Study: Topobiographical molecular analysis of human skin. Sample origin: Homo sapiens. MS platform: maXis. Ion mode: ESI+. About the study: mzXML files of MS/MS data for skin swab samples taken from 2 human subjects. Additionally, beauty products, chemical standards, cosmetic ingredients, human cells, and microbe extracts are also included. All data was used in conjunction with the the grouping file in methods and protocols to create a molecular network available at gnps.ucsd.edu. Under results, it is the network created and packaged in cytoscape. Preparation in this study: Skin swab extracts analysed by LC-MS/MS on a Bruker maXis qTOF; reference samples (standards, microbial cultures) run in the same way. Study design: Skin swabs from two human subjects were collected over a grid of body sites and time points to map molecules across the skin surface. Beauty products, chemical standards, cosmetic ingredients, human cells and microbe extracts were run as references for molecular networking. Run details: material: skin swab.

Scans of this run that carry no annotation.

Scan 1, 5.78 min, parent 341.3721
strong (>30%): 105.0334 163.0746 296.2937
medium (5-30%): 95.0618 102.0904 115.0863 120.1038 127.0778 129.0667 135.0477 149.1324 155.1438 164.0734 167.0742 173.1155 186.2220 190.0287 202.0472 222.1593 269.2174 269.2435 270.1806 276.2039 287.2085 322.3130 325.2483 326.2997 327.0651

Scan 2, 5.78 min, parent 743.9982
strong (>30%): 227.1995 228.2043 741.4802 741.9821 742.4853
medium (5-30%): 133.0867 181.0895 188.0988 227.1290 257.1585 296.2957 309.1736 359.2072 375.1996 398.2847 421.3434 437.2342 573.9240 650.5240 718.0721 732.9718 733.4693 735.4340 740.5788 741.4219 741.9222 742.3808 742.4261

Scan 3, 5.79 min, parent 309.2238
strong (>30%): 263.2013 291.1953
medium (5-30%): 105.0350 109.0301 109.1016 117.0699 125.0957 135.0804 153.0907 163.0744 165.0920 171.1020 177.1269 179.1068 219.1795 245.1906 264.2075 273.1869 290.1610 292.1996 307.0928 307.2253
weak (<5%): 120.0900 123.0404 147.1289 154.0949 167.0871 293.1978

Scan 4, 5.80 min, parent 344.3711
strong (>30%): 105.0324 163.0761 327.0765 342.3555
medium (5-30%): 116.9968 152.0602 153.1285 164.0773 168.0651 168.1089 236.0884 239.0886 247.0826 267.2768 278.0741 282.2771 289.1527 291.2695 292.2815 297.3060 309.2402 336.1851 341.3447

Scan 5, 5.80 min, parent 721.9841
strong (>30%): 227.1997 719.4764 719.9716
medium (5-30%): 95.0861 111.0438 124.0791 133.0816 146.0938 177.1119 186.0974 228.2048 239.1501 261.1338 375.1988 437.2144 481.2641 575.3683 692.4399 697.9703 701.3517 710.9513 711.4607 713.4319 713.9263 714.9198 718.9935 720.3810 720.4692

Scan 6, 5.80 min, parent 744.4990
strong (>30%): 227.2005 741.4831 741.9825 742.5654
medium (5-30%): 107.0873 133.0857 228.2043 229.1387 435.2167 437.2391 507.2866 532.6243 601.2186 612.3551 627.3678 645.4209 692.4451 724.5333 725.8557 732.9708 733.4641 733.9777 735.9616 739.5247 741.3802 742.3407 742.4791 742.9842

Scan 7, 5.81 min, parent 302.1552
strong (>30%): 163.0753
medium (5-30%): 105.0342 113.0615 125.0555 147.1193 149.0985 152.1190 159.1226 164.0816 211.1051 212.2390 237.2149 246.1397 265.2493 282.2784 283.2266
weak (<5%): 93.0681 106.0365 125.0910 140.1456 143.0840 157.1001 158.0185 163.1428 199.1779 252.2596 261.0919 265.2137

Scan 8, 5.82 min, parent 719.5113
strong (>30%): 227.2005 716.5168
medium (5-30%): 133.0851 175.0989 189.1283 199.1021 228.2045 279.1991 287.1615 374.3211 409.2203 416.3714 479.3744 606.7056 609.7062 621.4162 659.3572 682.0007 699.8889 702.4442 710.9498 711.4617 713.4387 716.4042 716.5816 717.0236 717.3755 717.5204

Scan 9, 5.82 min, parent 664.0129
strong (>30%): 133.0865 227.1992 337.1058 338.1100 416.3742 422.2756 620.5097 660.4077 660.9440
medium (5-30%): 123.1154 128.0794 175.1173 228.2000 231.1203 233.1710 242.2593 302.2217 360.3123 368.8651 369.2890 442.3854 516.4740 605.5141 630.9684 661.3444 661.4689 661.7587 662.4401

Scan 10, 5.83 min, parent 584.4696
strong (>30%): 227.1996 575.9222 576.4247 576.9267
medium (5-30%): 133.0837 163.0782 177.1123 228.1993 296.3290 340.3591 374.3235 388.3400 402.3556 428.4122 429.4185 432.3611 472.4338 474.7914 516.4579 560.4881 569.3351 577.3493

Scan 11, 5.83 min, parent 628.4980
strong (>30%): 133.0846 227.1268 227.2009 340.3585 341.3565 402.3582 416.3708 477.3504 560.4854 586.9027 595.3491 619.9518 620.4539 620.9524 621.4459 623.4045 626.3687 626.8812
medium (5-30%): 228.2016 303.2686 334.7104 336.6519 346.2978 389.3370 400.2435 425.3289 518.4529 622.9049

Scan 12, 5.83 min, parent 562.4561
strong (>30%): 553.9127 554.4106
medium (5-30%): 227.2033 289.6794 296.3300 311.6843 330.2999 340.3585 342.2968 355.7137 360.2996 374.3315 402.3612 416.3680 452.7737 516.4634 550.8700 554.9152 555.0099 555.4160 555.6655 560.3817 560.4842

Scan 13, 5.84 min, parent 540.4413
strong (>30%): 531.8968 532.4000
medium (5-30%): 227.2009 282.3228 289.6793 296.3315 303.1453 340.3535 355.2094 356.2181 358.3270 360.3107 374.3276 402.3559 428.4041 434.8409 472.4328 519.0212 532.9009 534.8521
weak (<5%): 211.1080 341.3581 416.3758 417.3744 446.3762 507.4967 525.3516 538.8875

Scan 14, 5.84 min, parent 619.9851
strong (>30%): 133.0889 142.9390 227.2000 325.1388 340.3574 383.2112 388.3443 425.3002 518.2963 538.5829 576.4248 594.8981 604.4990 607.0779 612.3946 614.0143 617.4055 617.7334 617.9115 618.3524 618.3951
medium (5-30%): 132.0632 245.7437 307.1844 455.3332 474.3824 564.3909 617.4697

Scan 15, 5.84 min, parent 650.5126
strong (>30%): 91.0480 109.1026 123.0846 133.0872 199.1022 209.0361 227.2001 228.2104 245.1582 337.1065 338.1157 341.3621 361.3169 402.3529 430.3871 460.3936 498.8617 499.3094 499.3647 599.2411 614.3691 642.7237 644.9152 645.4070 647.3322 647.3947 647.8932 648.7328

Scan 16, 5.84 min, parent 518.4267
strong (>30%): 509.8850 510.3876
medium (5-30%): 133.0850 160.1324 227.1976 296.3312 305.1754 311.6909 324.7718 336.2342 340.3561 341.3607 368.7964 372.3521 381.2628 388.3428 402.3585 416.3739 430.3919 446.3908 447.3924 459.2521 468.3148 486.3294 510.8849 511.3891 512.3467 516.4575

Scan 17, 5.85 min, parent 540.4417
strong (>30%): 531.8984 532.3994
medium (5-30%): 133.0860 177.1127 227.2006 289.6804 293.2102 295.2188 296.3298 302.2641 340.3575 341.3603 346.7916 360.3083 374.3243 402.3573 413.3299 416.3693 424.2888 428.3717 516.4684 532.9033 533.4027 533.8959
weak (<5%): 344.3201 380.2617 510.3742

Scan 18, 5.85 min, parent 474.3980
strong (>30%): 465.8583 466.3610
medium (5-30%): 248.1849 296.3276 340.3581 346.7767 403.3590 416.3732 430.3871 466.8604
weak (<5%): 133.0872 209.1511 282.3068 292.2127 312.2838 324.7704 346.2882 388.3452 390.8101 402.3519 406.1678 441.3323 446.3856 460.4014 467.3612

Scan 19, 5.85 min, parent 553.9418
strong (>30%): 133.0851 178.1161 227.1992 233.0678 243.1296 249.1558 280.7560 291.2255 296.3335 302.2736 324.7775 340.3547 341.3557 355.7867 358.3376 372.3493 374.3324 402.3546 416.3729 468.3171 505.9686 520.3362 521.3651 521.4067 550.3334 551.3451 551.8696 552.3795

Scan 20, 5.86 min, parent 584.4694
strong (>30%): 227.2000 416.3716 473.4510 575.9204 576.4254 581.3655 582.9072
medium (5-30%): 131.0849 133.0885 151.1153 201.1497 228.2027 296.3301 307.2680 311.3029 327.2000 341.3567 357.2245 414.3626 494.3019 547.3458 549.3050 553.3225 563.3591 576.9300 577.4355

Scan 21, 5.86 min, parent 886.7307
strong (>30%): 227.2017 292.2098 296.3298 297.3340 336.2398 380.2639 424.2938 468.3155 662.4333
medium (5-30%): 100.1109 114.0914 229.1304 249.1526 249.1871 282.3118 283.3161 295.0651 337.2453 341.2162 381.2646 469.3138 512.3410 536.3198 547.3572 562.4728 620.5062 660.4162 710.8242

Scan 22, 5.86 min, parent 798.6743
strong (>30%): 204.1578 227.1253 227.1997 234.1694 248.1852 282.3152 292.2136 296.3311 380.2656 424.2943 468.3185 469.3201 488.4240 518.3218 574.3791 795.5438
medium (5-30%): 133.0885 278.1946 293.2108 352.2309 366.2408 381.2667 498.8628 519.3239 575.3809 576.4866 607.4877 796.5353

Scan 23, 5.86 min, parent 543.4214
strong (>30%): 531.8954 532.3965 540.4089 540.9152 541.4116
medium (5-30%): 124.0791 160.1374 177.1105 203.1368 227.1997 228.1997 296.3354 340.3581 368.8116 388.3375 507.2866 507.4939 509.9944 516.4609 532.8998 533.0328 533.4028 533.9244 537.3077 541.2236 541.3425 541.8546 541.9193

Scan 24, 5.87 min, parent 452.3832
strong (>30%): 443.8444 444.3451 444.8458
medium (5-30%): 199.0769 201.0933 204.1610 230.9541 291.1949 296.3359 302.7576 303.7686 324.8112 330.2999 333.7835 336.2346 340.3614 344.3210 357.2394 387.1487 388.2432 414.3019 415.2813 429.9170 437.2444 438.0139 445.1873 448.6548 450.2365

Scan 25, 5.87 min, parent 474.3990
strong (>30%): 465.8593 466.3604
medium (5-30%): 95.0832 116.1048 133.0902 187.1472 277.1510 296.3335 310.7594 314.2192 314.3340 329.7422 331.3037 336.2289 340.3535 372.3507 374.3186 396.2719 412.8302 428.1747 429.4266 439.2834 446.3865 459.3378 466.8583 467.3723 468.3107 472.3500

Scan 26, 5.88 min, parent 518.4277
strong (>30%): 509.8842 510.3851
medium (5-30%): 133.1048 198.1439 218.1271 227.1268 241.1002 250.2019 253.1256 273.1693 293.2204 296.3309 314.8700 362.2018 364.3123 388.3059 416.3683 441.8169 473.9702 489.9400 507.3604 507.8665 510.8908 511.9834 512.6584 515.2947 515.4067 515.8734

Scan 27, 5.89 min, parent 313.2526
strong (>30%): 105.0331 149.0602 174.0313 311.3156
medium (5-30%): 91.0548 103.0504 105.0724 107.0729 116.0696 119.0866 132.0838 150.0599 153.0892 169.1192 177.1226 186.1258 191.1850 201.1610 215.0753 217.2003 223.1474 243.2072 251.2439 267.0722 279.2268 280.2400 281.3060 310.3040

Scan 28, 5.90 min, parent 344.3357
strong (>30%): 163.0750
medium (5-30%): 105.0328 145.0121 164.0782 209.1943 283.2608 290.1228 322.6542 342.3329
weak (<5%): 92.0582 123.0802 212.1724 224.1345 265.2137 307.2681 325.1749 342.3567

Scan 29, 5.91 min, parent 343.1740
strong (>30%): 105.0331 163.0753
medium (5-30%): 164.0780
weak (<5%): 106.0376 283.2621 341.3532

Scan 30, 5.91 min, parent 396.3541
strong (>30%): 239.1491 379.3051
medium (5-30%): 133.0865 141.1614 177.1116 229.2161 240.1538 273.2407 296.2911 335.2758 380.3070 381.3112
weak (<5%): 93.0681 124.0836 134.0899 134.1091 161.1176 178.1202 185.1900 195.1251 199.1247 215.0812 221.1374 230.2133 274.2471 334.3069 357.1471 360.8750

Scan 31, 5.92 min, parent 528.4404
strong (>30%): 511.3835 512.3859
medium (5-30%): 133.0855 141.1650 177.1125 185.1889 221.1367 229.2151 265.1617 273.2420 371.2275 513.3865
weak (<5%): 113.0585 161.1143 266.1700 274.2448 283.1763 300.2306 309.1848 327.2000 353.2192 360.2707 372.2296 423.3330 424.3247 467.3609 513.3382

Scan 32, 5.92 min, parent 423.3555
strong (>30%): 133.0862 177.1117 322.3089
medium (5-30%): 117.0935 134.0935 135.0939 141.1601 142.1698 166.1145 175.0962 185.1871 195.1239 200.1217 210.1148 221.1346 227.1327 229.2142 253.1582 267.1663 272.7094 273.2407 283.1741 284.1762 313.1999 323.3131 340.2053 380.3109 421.2605

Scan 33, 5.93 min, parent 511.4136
strong (>30%): 133.0850 141.1632 177.1124 185.1902 221.1381 229.2153
medium (5-30%): 115.0757 117.0906 131.0704 135.0942 154.0722 175.0935 177.1347 178.1176 245.1238 253.2046 265.1654 273.2464 274.2392 283.1767 304.9235 317.2708 335.2888 371.2252 398.2173 423.3305 509.3280 509.3908

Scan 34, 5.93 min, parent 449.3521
strong (>30%): 440.8129 446.3170 447.3174
medium (5-30%): 89.9397 218.1329 280.1965 295.7245 296.1931 302.2147 340.7681 362.2206 373.7225 389.2623 401.0764 408.1374 414.2249 416.3763 417.1190 430.8077 432.3035 436.9769 441.3113 443.2471 443.3094 443.8017 444.2941 444.3235 445.3214

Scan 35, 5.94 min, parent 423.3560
strong (>30%): 322.3112
medium (5-30%): 133.0861 177.1131 185.1893 229.2167 283.1732 323.3139
weak (<5%): 111.1136 117.0919 126.0936 134.0874 141.1629 160.1335 195.1207 221.1419 230.2163 233.1739 239.1483 253.1570 273.2420 284.1804 335.2797 336.2833 379.3039 420.2880

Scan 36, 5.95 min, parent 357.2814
strong (>30%): 163.0753
medium (5-30%): 105.0334
weak (<5%): 139.1165 161.9969 164.0767 171.1930 177.1118 225.2131 231.2077 233.1526 233.7784 237.2138 277.2159 283.1594 300.1030 310.3106 314.1821 324.2916 337.1345 339.2796 355.1497 355.3240

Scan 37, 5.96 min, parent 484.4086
strong (>30%): 327.2001 467.3582 468.3592
medium (5-30%): 133.0845 141.1170 141.1622 177.1123 185.1912 195.1284 221.1389 229.2150 265.1628 273.2441 274.2435 328.2069 336.2616 379.3004 469.3581 478.8618 479.3659
weak (<5%): 119.0847 129.0894 146.0986 173.1234 244.1599 286.7237 293.7551 312.2401

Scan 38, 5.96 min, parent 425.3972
strong (>30%): 322.3082 323.3133
medium (5-30%): 100.0751 107.0857 110.0683 129.0555 133.0873 135.1183 160.1285 174.9752 177.1160 186.1950 197.0846 199.1189 221.1353 245.2390 251.1997 283.1705 295.2222 319.1922 324.3174 366.1969 380.1803 382.2804 398.2928 411.3127 422.3371 423.3414

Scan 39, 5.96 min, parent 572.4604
strong (>30%): 381.2199 383.2307 399.2387 555.4091 566.9196 567.4194
medium (5-30%): 107.0844 133.0850 157.0957 179.1178 183.1044 211.1397 221.1425 227.1302 241.0570 273.2400 367.1982 381.8049 384.2500 400.2328 403.8280 415.2461 456.9169 496.0228 537.2963 553.3365 554.3385 556.4144

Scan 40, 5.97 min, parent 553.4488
strong (>30%): 544.9043 545.4051 551.3575
medium (5-30%): 121.0999 124.0813 133.0889 143.1054 153.0990 215.1685 221.1412 222.1713 227.1957 237.1098 239.1039 264.7314 268.1714 275.1576 322.3478 430.7629 518.3188 535.3433 541.8961 544.9874 545.9147 546.4047 550.1235 550.3144 551.7147

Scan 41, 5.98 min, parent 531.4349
strong (>30%): 522.8932 523.3918
medium (5-30%): 97.0650 127.1474 189.1611 201.1666 213.1117 268.1715 312.1981 322.3443 333.7001 339.2213 358.2285 360.7768 387.2097 388.2072 419.7343 492.8356 497.3640 511.3922 512.3815 513.3091 523.8911 528.3202 528.4044 528.8779 529.3733 529.4142

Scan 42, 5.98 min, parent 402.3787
strong (>30%): 283.2633 400.3445
medium (5-30%): 95.0871 102.1000 105.0642 108.0875 125.0577 129.0533 167.9956 172.9431 185.0790 223.1949 227.0520 239.2424 241.2190 283.1530 284.2620 284.3017 287.2300 287.2728 291.1984 297.3029 318.1950 332.2743 359.1623 373.3078 383.2802 400.2754

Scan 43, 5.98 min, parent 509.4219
strong (>30%): 500.8790 501.3774
medium (5-30%): 95.0832 96.0784 225.1715 292.2103 322.3517 337.7817 359.7277 360.2995 367.7472 372.8009 415.3143 453.2696 484.4022 501.4486 501.6884 501.8835 502.0276 502.3819 502.8922 502.9928 503.3381 506.2586 507.2874 507.3315 507.4717 507.8263

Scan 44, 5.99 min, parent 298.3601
strong (>30%): 239.2339 257.2480 275.2596 276.2614
medium (5-30%): 99.0376 99.0772 103.0746 109.0985 117.0850 135.1171 141.1217 149.1374 151.0738 163.1453 167.1386 170.1153 182.0916 192.1479 258.2462 261.2237 289.2644

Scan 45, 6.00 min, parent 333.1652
strong (>30%): 149.0603
medium (5-30%): 105.0345 105.0683 107.0379 118.0723 136.1124 150.0651 152.0725 155.0634 194.0070 209.1540 212.1000 213.0579 240.2602 245.0990 253.2139 268.2692 287.1987 287.6975 290.1442 290.2187 291.2051 312.3321 313.1824 315.1877 329.0603 330.3419 331.2030

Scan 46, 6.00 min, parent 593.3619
strong (>30%): 116.1061 123.0780 126.1004 143.0864 155.1055 173.1418 184.0661 208.1260 227.1958 268.1650 286.2123 311.1604 316.6895 337.1921 421.2019 425.2798 444.2483 446.3250 449.7126 478.1695 488.2693 500.2695 582.9209 583.4358 585.9177 588.9336 589.4215 591.3649

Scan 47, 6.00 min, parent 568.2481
strong (>30%): 149.0593 193.0851 341.1013
medium (5-30%): 105.0335 106.0386 150.0620 194.0889 227.1311 342.1045 383.2486 400.2365 518.3959 526.5714 553.3383 554.3566 560.9171 565.5629
weak (<5%): 110.8540 144.1085 282.1636 306.1991 322.2472 359.1058 399.2365 446.3922 495.3546 510.8685 561.4147

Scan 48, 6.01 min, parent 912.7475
strong (>30%): 98.0685 116.1039 147.1193 153.0867 175.0963 196.1201 221.1269 247.1451 279.0763 281.1326 292.2137 321.2095 324.3635 329.1252 336.2280 366.1704 366.2656 377.2207 380.2641 417.2695 493.1888 511.8711 513.7620 558.4771 686.4264 689.7798 694.5554 892.5522

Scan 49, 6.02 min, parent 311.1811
strong (>30%): 135.0437 161.0961
medium (5-30%): 117.0721 136.0463 149.0228 162.0984 237.2170 269.2416 290.1645 291.1927 295.2256
weak (<5%): 91.0575 108.0502 111.1179 129.0939 131.0780 141.1335 155.0907 187.9435 193.1219 207.1032 207.1404 209.1166 211.1138 211.1715 217.2031 241.1064 241.1651

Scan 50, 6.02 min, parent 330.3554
strong (>30%): 149.0583 312.3272
medium (5-30%): 93.0700 95.0851 102.0518 113.0987 117.0687 119.0859 123.1227 136.1095 141.0886 150.0614 155.1501 165.1576 172.0083 173.1313 174.0271 176.1449 212.2332 238.2501 264.0106 277.2061 295.2996 295.3195 310.3075 313.1772 313.3282 315.2476

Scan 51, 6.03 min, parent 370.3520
strong (>30%): 106.0862 279.2308 309.2785 326.0514
medium (5-30%): 100.0770 109.1005 153.1260 161.1276 175.1172 183.0802 241.1156 258.1224 260.1931 269.1849 273.2580 303.2317 310.2750 310.3147 313.0455 328.1952 335.0571 336.0612 336.3221 345.0942 353.2665 354.3433 355.2762 368.3524
